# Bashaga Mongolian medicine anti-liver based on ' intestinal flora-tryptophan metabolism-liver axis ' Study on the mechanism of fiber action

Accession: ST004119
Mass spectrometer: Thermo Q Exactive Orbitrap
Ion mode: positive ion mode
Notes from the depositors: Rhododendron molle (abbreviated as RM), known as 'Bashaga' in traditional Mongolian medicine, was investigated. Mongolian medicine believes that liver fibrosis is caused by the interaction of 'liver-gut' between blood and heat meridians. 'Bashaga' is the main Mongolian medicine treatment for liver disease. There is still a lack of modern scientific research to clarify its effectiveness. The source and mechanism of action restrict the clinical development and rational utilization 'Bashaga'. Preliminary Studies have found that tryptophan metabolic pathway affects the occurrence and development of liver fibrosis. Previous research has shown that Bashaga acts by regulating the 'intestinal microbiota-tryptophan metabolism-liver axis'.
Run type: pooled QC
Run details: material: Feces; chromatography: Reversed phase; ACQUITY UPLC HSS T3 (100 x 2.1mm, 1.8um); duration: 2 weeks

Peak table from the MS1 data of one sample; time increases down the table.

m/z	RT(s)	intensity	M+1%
367.3320	243	1.8e6	-
246.0584	243	1.4e6	-
439.3570	243	8.8e5	-
214.2529	243	8.3e5	-
357.2791	243	4.0e5	-
150.0915	243	3.6e5	-
371.2432	243	3.2e5	-
136.0619	243	2.2e5	-
370.2588	243	2.2e5	-
417.3347	243	2.0e5	-
347.3058	247	1.4e6	20
110.5221	247	7.5e5	-
302.2328	247	5.2e5	-
345.1332	247	4.6e5	-
125.0964	247	2.0e5	-
226.1076	247	1.6e5	-
331.0814	249	2.3e6	-
295.2269	249	2.0e6	19
353.2304	249	1.5e6	-
277.2163	249	1.3e6	20
462.4632	249	5.9e5	-
229.1436	249	4.8e5	-
379.2464	249	4.1e5	-
384.3949	249	3.3e5	-
165.1277	249	2.9e5	-
385.2738	249	2.9e5	-
323.2218	249	2.8e5	-
147.0442	249	2.6e5	-
359.2695	249	2.5e5	-
467.3156	249	2.3e5	-
179.0705	249	2.1e5	-
221.1174	249	1.7e5	-
249.1850	251	2.0e6	-
111.0395	251	1.8e6	-
351.2532	251	1.0e6	-
267.1956	251	9.5e5	-
167.0130	251	9.5e5	-
377.1964	251	9.1e5	-
395.2411	251	7.7e5	-
293.6506	251	6.9e5	-
